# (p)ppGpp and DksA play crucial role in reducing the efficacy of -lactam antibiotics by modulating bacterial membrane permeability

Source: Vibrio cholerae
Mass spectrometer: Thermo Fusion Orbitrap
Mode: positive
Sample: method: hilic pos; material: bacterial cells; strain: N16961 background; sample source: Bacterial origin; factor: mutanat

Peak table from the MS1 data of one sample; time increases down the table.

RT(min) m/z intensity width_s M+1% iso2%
19.62 316.2847 9.6e3 9 - -
19.62 303.2894 9.3e3 14 - -
19.62 290.2690 8.3e3 43 - -
19.62 370.2952 8.2e3 9 - -
19.62 368.2199 8.0e3 14 - -
19.62 351.3299 7.3e3 21 - -
19.62 134.0713 6.9e3 12 - -
19.65 315.1228 3.7e4 9 - -
19.65 353.0787 3.7e4 7 - -
19.65 332.1493 3.4e4 9 - -
19.65 149.0598 3.1e4 11 - -
19.65 343.1541 3.1e4 9 21 -
19.65 163.0754 2.4e4 11 - -
19.65 352.3211 2.2e4 9 - -
19.65 360.1806 1.9e4 9 - -
19.65 507.2279 1.8e4 7 - -
19.65 381.1099 1.7e4 7 - -
19.65 318.2064 1.7e4 9 - -
19.65 150.1125 1.6e4 142 - -
19.65 237.1962 1.5e4 12 - -
19.65 300.2898 1.5e4 9 - -
19.65 699.0065 1.4e4 7 - -
19.65 306.3003 1.4e4 25 - -
19.65 402.9555 1.3e4 7 - -
19.65 399.3582 1.3e4 7 - -
19.65 191.1040 1.3e4 48 - -
19.65 356.3159 1.2e4 7 - -
19.65 404.9555 1.1e4 7 - -
19.65 321.2061 1.0e4 7 - -
19.65 310.3104 9.7e3 11 - -
19.65 401.2073 9.5e3 9 - -
19.65 88.0217 8.9e3 9 - -
19.65 335.0141 8.3e3 7 - -
19.65 382.3317 8.0e3 9 - -
19.65 410.3743 6.9e3 7 - -
19.65 298.0574 6.5e3 7 - -
19.65 122.0965 5.0e3 27 - -
19.68 338.3418 6.4e4 16 23 -
19.68 367.2381 6.0e4 11 24 -
19.68 384.3473 5.1e4 14 29 -
19.68 394.3083 4.1e4 16 25 -
19.68 429.2403 3.8e4 12 33 -
19.68 251.9811 3.5e4 14 - -
19.68 388.3422 3.5e4 14 26 -
19.68 422.3032 2.5e4 20 25 -
19.68 442.4004 2.1e4 18 30 -
19.68 253.9795 1.7e4 14 - -
19.68 359.9835 1.6e4 11 - -
19.68 701.0055 1.4e4 7 - -
19.68 362.9741 1.3e4 18 - -
19.68 361.9816 8.0e3 16 - -
19.68 412.3899 6.8e3 11 - -
19.68 641.4447 6.7e3 16 - -
19.68 344.2658 5.7e3 98 - -
19.71 414.4055 3.4e4 12 29 -
19.71 409.2716 3.3e4 14 30 -
19.71 125.1074 2.7e4 18 - -
19.71 449.3375 1.1e4 9 - -
19.71 416.3735 1.1e4 9 - -
19.71 235.1230 8.5e3 7 - -
19.71 148.0250 8.2e3 7 - -
19.71 384.7723 8.0e3 16 - -
19.71 347.3157 6.8e3 14 - -
19.71 311.1642 6.5e3 12 - -
19.71 541.3923 6.1e3 9 - -
19.74 427.3784 1.6e4 30 - -
19.74 664.4913 1.2e4 14 - -
19.74 269.0995 1.1e4 14 - -
19.74 691.5105 9.0e3 18 - -
19.74 457.2716 8.7e3 20 - -
19.74 224.1070 7.7e3 9 - -
19.74 124.0870 5.0e3 43 - -
19.77 531.4078 4.3e4 18 26 -
19.77 444.4049 1.6e4 27 34 -
19.77 569.3639 1.3e4 18 - -
19.77 716.5228 1.1e4 16 - -
19.77 447.3471 1.1e4 23 - -
19.77 399.3471 8.1e3 11 - -
19.77 243.1829 6.8e3 14 - -
19.77 246.7897 6.2e3 90 - -
19.77 292.7927 4.5e3 11 - -
19.80 160.9014 5.3e4 183 - -
19.80 353.2224 4.7e4 14 24 -
19.80 462.3612 1.7e4 18 36 -
19.80 203.0855 8.6e3 67 - -
19.80 170.1540 8.0e3 32 - -
19.80 465.3341 6.4e3 9 - -
19.80 146.0812 5.7e3 9 - -
19.80 108.0809 4.6e3 7 - -
19.80 90.0551 4.4e3 7 - -
19.83 690.5071 2.4e4 18 - -
19.83 386.6939 8.5e3 74 - -
19.83 408.7229 7.4e3 57 - -
19.83 424.6969 5.8e3 64 - -
19.83 276.8316 5.5e3 35 - -
19.83 538.1626 5.3e3 64 - -
19.83 372.8299 4.9e3 18 - -
19.86 181.1699 6.6e4 18 15 -
19.86 175.1635 1.0e4 96 - -
19.86 169.0761 7.5e3 11 - -
19.86 97.0762 5.7e3 37 - -
19.89 237.2326 2.1e4 14 - -
19.89 223.2169 1.6e4 12 - -
19.89 520.6295 5.1e3 18 - -
19.89 456.6317 4.6e3 9 - -
19.92 701.4097 3.2e4 23 - -
19.92 483.2907 1.1e4 30 - -
19.92 114.0663 4.5e3 16 - -
19.92 130.0863 4.5e3 34 - -
19.95 195.1856 6.0e4 12 19 -
19.95 515.4130 5.0e4 20 39 -
19.95 209.2012 1.7e4 12 - -
19.95 350.7642 9.2e3 36 - -
19.95 708.5115 7.0e3 23 58 -
19.95 122.0894 5.8e3 34 - -
19.95 112.0758 5.8e3 30 - -
19.95 139.0503 5.6e3 35 - -
19.95 584.6092 5.5e3 50 - -
19.95 312.7616 5.2e3 37 - -
19.98 288.2898 2.9e4 20 20 -
19.98 139.1230 2.6e4 28 - -
19.98 167.1543 2.3e4 18 - -
19.98 153.1387 1.6e4 25 - -
19.98 537.3950 1.0e4 27 - -
19.98 560.4712 9.6e3 20 - -
19.98 111.0918 8.8e3 46 - -
19.98 137.1074 6.3e3 20 - -
19.98 366.7250 5.5e3 57 - -
19.98 572.6771 4.9e3 16 - -
19.98 586.6538 4.8e3 14 - -
19.98 570.6796 4.8e3 7 - -
20.01 274.2741 2.2e4 14 - -
20.01 573.4662 2.1e4 20 41 -
20.01 610.1844 1.8e4 39 - -
20.01 702.4128 1.4e4 20 - -
20.01 390.6600 8.5e3 87 - -
20.01 368.7225 8.3e3 83 - -
20.01 364.7331 7.2e3 96 - -
20.01 372.7463 6.4e3 67 - -
20.04 450.6161 6.4e3 34 - -
20.04 466.5847 5.7e3 12 - -
20.04 687.2014 5.7e3 20 - -
20.04 250.8653 4.6e3 20 - -
20.07 426.6944 7.7e3 82 - -
20.07 402.6680 7.5e3 103 - -
20.07 276.2534 7.0e3 62 - -
20.07 252.8055 6.0e3 78 - -
20.10 178.8735 3.2e4 784 - -
20.10 202.1802 2.6e4 60 - -
20.10 600.5199 9.3e3 25 - -
20.10 366.7306 6.0e3 66 - -
20.10 410.7204 5.9e3 67 - -
20.10 343.7463 5.1e3 21 - -
20.10 306.7400 4.6e3 25 - -
20.13 684.2032 2.6e4 41 63 -
20.13 384.6964 1.2e4 89 - -
20.13 263.2492 6.8e3 82 - -
20.16 244.7919 1.7e4 106 - -
20.16 324.7405 1.5e4 83 - -
20.16 628.5513 1.1e4 25 - -
20.16 500.6269 5.8e3 39 - -
20.19 484.6529 7.1e3 62 - -
20.19 761.2201 7.0e3 20 - -
20.19 649.4808 6.6e3 14 - -
20.19 308.7719 5.7e3 83 - -
20.19 570.5358 4.5e3 20 - -
20.22 758.2218 2.5e4 39 73 51
20.22 221.1107 1.8e4 16 - -
20.22 163.1230 1.4e4 21 - -
20.22 326.7379 1.3e4 82 - -
20.22 686.2008 1.1e4 28 - -
20.22 380.7070 6.0e3 69 - -
20.22 560.5828 4.5e3 32 - -
20.25 168.8622 9.4e3 98 - -
20.25 611.1846 9.3e3 37 - -
20.25 388.7202 6.8e3 51 - -
20.25 532.5617 6.2e3 99 - -
20.25 644.4944 5.4e3 16 - -
20.27 304.2999 1.3e4 32 - -
20.27 228.8179 1.1e4 85 - -
20.27 96.9278 1.0e4 282 - -
20.27 677.5117 6.9e3 43 - -
20.27 203.0811 6.5e3 66 - -
20.27 328.7357 5.8e3 60 - -
20.27 698.2551 5.4e3 25 - -
20.27 352.7620 4.8e3 27 - -
20.30 656.5826 1.4e4 28 39 -
20.30 144.1384 1.2e4 67 - -
20.30 244.2635 8.0e3 27 - -
20.30 474.6031 7.6e3 64 - -
20.30 152.8883 5.5e3 53 - -
20.30 312.3626 4.5e3 14 - -
20.33 199.0012 2.1e4 27 - -
20.33 832.2407 1.4e4 44 65 57
20.33 127.1231 8.4e3 121 - -
20.33 658.5417 4.7e3 37 - -
20.33 334.7903 4.6e3 39 - -
20.36 242.7948 2.3e4 138 - -
20.36 400.6705 1.3e4 78 - -
20.36 219.1744 5.7e3 12 - -
